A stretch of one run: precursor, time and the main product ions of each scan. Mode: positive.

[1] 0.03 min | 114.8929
50-100%:
72.0807,74.0964
15-50%:
79.0540,96.0806

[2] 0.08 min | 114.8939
50-100%:
72.0806,74.0963,79.0541,96.0807
15-50%:
64.0503,66.9427,69.9210,74.0598,111.9719

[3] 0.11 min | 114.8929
50-100%:
72.0805,74.0962,79.0540
15-50%:
61.9429,96.0805

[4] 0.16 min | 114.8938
50-100%:
72.0806,74.0963,79.0540,96.0806
15-50%:
69.0698,99.8582

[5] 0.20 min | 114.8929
50-100%:
72.0808,74.0962,79.0541,96.0806
15-50%:
69.0697

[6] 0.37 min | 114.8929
50-100%:
72.0806,74.0962,79.0540
15-50%:
81.0738,96.0806

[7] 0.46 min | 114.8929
50-100%:
72.0806,74.0962,79.0540,96.0805
15-50%:
71.0083

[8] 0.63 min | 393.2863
50-100%:
376.2582
4-15%:
91.9098,98.1027,112.8954,114.8928,212.8321,257.9515,292.2018,295.3449,302.1848,342.7005

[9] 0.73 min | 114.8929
50-100%:
69.0697,72.0805,79.0541
15-50%:
51.9439,74.0599,74.0962,96.0803,111.9272

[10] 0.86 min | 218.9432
50-100%:
136.9398
4-15%:
50.0083,54.9966,59.0401

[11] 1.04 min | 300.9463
50-100%:
136.9398
4-15%:
56.0832,58.9917,112.8954,160.9008,168.1721,197.9321

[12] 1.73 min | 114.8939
50-100%:
72.0806,79.0541,96.0805
15-50%:
54.0106,69.0698,74.0964,77.9630

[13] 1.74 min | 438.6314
50-100%:
112.8957,114.8929
4-15%:
59.8868,61.9682,76.0652,130.1284,150.0854,246.7841,255.9399,275.1054

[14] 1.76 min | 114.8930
50-100%:
69.0698,72.0806,79.0541,96.0806
15-50%:
71.0289,73.0212,74.0963,114.8927

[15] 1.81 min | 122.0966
50-100%:
105.0698
4-15%:
77.0386,79.0542,95.0491,103.0542,105.0448

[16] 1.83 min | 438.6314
50-100%:
112.8957,114.8929
4-15%:
56.0422,77.0079,89.0597,142.1300,239.1476,246.7838,355.3313,387.1533

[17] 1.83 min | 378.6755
50-100%:
112.8957
15-50%:
114.8929,343.0906
4-15%:
53.0405,98.9753,191.0222,209.0329,245.0103,266.8117

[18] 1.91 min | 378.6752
50-100%:
112.8957
15-50%:
114.8929,209.0332,343.0902
4-15%:
88.9891,98.9751,167.8081,191.0224,227.0425

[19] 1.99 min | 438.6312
50-100%:
112.8957,114.8931
4-15%:
81.0061,89.0597,116.8905,133.0854,162.8098,172.8522,187.8169,246.7836,248.7810,251.8824,259.9107

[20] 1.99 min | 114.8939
50-100%:
69.0698,72.0808,79.0541,96.0805
15-50%:
67.0543,74.0961,97.0647,114.8927

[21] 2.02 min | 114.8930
50-100%:
72.0807,79.0540,96.0806
15-50%:
69.0699,72.0455,74.0600,87.0915,95.0086

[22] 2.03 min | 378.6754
50-100%:
112.8957
15-50%:
98.9752,114.8930,209.0330,343.0900
4-15%:
50.9642,63.8854,145.1020,189.7928,191.0221,194.1969,226.9982,245.0102
0-4%:
65.0788

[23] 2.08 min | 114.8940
50-100%:
72.0807,74.0963,79.0540,87.0915,96.0807
15-50%:
69.0697,85.9262,99.9900,114.8930

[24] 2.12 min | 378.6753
50-100%:
112.8957
15-50%:
98.9752,114.8929,209.0327,343.0905
4-15%:
67.0705,179.9848,191.0220,214.8849,220.8577,287.2357,291.2010,333.2471,335.9381,356.7097

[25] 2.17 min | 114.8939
50-100%:
72.0807,79.0541,96.0806
15-50%:
69.0697,70.0651

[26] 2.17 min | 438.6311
50-100%:
112.8956
15-50%:
114.8930
4-15%:
96.9218,116.8908,120.1256,131.9230,180.9918,230.1142,239.1496,246.7832,248.7808,286.9557,346.7056,357.2014

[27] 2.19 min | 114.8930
50-100%:
70.0649,72.0806,79.0541,96.0806
15-50%:
74.0962

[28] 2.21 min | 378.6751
50-100%:
112.8956
15-50%:
114.8926,343.0908
4-15%:
73.0903,80.9478,98.9752,128.8328,209.0326,245.0098

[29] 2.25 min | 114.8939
50-100%:
70.0650,79.0540,96.0805
15-50%:
69.0698,72.0806,114.8926

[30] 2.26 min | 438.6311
50-100%:
112.8956,114.8929
4-15%:
133.1259,154.9644,173.2245,246.7837,277.8334,348.8891

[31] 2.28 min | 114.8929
50-100%:
70.0650,72.0805,79.0540,96.0806
15-50%:
50.9355,95.9002,97.0647

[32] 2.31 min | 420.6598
50-100%:
112.8957
15-50%:
114.8932
4-15%:
96.9213,159.0278,204.8537,352.7643

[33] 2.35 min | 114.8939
50-100%:
70.0649,72.0806,74.0963,79.0540,96.0806
15-50%:
69.0698,74.0599,103.0160

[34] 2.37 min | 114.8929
50-100%:
72.0806,74.0963,79.0540,96.0806
15-50%:
69.0697,70.0651,73.0320,97.0063,97.0836

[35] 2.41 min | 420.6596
50-100%:
112.8957
15-50%:
114.8930
4-15%:
96.9216,108.0406,110.9380,125.8615,129.0354,170.8533,199.9356,281.8071,329.9263

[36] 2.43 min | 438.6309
50-100%:
112.8957,114.8930
4-15%:
118.8693,237.0618,239.1490,246.7830,283.8378,302.1175,363.9904,381.2971,389.6997

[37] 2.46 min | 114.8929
50-100%:
72.0806,74.0963,79.0540,96.0807
15-50%:
61.9274,67.0249,69.0696,92.0542,114.8932

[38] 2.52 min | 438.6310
50-100%:
112.8957,114.8929
4-15%:
72.1006,246.7831,248.7807,335.2615,421.1170

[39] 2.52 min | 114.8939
50-100%:
72.0806,79.0540,96.0808
15-50%:
74.0599,74.0963,114.8926

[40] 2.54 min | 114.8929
50-100%:
72.0807,79.0540
15-50%:
74.0964,83.0757,96.0805,106.9756,111.9673

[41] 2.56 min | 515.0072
50-100%:
219.0260
15-50%:
112.8957,114.8930
4-15%:
72.8914,96.9216,143.9034,196.7719,203.0521,220.0607,297.8851,373.3767

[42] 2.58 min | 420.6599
50-100%:
112.8956
15-50%:
114.8929
4-15%:
81.0072,96.9217,120.9876,191.7746,238.9941,407.1703
0-4%:
57.0782,85.8829

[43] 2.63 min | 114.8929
50-100%:
72.0807,79.0540,96.0805
15-50%:
71.9788,74.0597

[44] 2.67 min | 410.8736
50-100%:
112.8956,114.8929
4-15%:
148.8544,230.8092,350.3263
0-4%:
230.0591

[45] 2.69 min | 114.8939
50-100%:
69.0697,72.0806,79.0541,96.0806
15-50%:
77.9452,86.0964,97.0647,106.9842

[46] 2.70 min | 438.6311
50-100%:
112.8956,114.8928
4-15%:
169.8612,193.0628,226.9948,246.7834,248.7795

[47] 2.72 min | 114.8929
50-100%:
72.0806,79.0540
15-50%:
96.0806

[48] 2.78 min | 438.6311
50-100%:
112.8956,114.8929
15-50%:
246.7833
4-15%:
60.0523,95.8848,113.9369,116.8910,135.9901,186.8275,192.0772,325.1408,407.9869,437.0391

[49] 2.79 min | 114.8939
50-100%:
72.0806,79.0541,96.0805
15-50%:
85.9736,114.8927

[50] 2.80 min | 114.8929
50-100%:
72.0806,79.0540,96.0806
15-50%:
65.9604,69.0698,74.0961,80.0575,81.0461,96.0929,114.8926

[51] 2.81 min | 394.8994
50-100%:
96.9218
15-50%:
98.9188,112.8955
4-15%:
117.1518,246.9626,308.8283

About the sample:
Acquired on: Thermo Fusion
Run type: standard
Material: metabolite standards
Method: positive ion mode
Dataset: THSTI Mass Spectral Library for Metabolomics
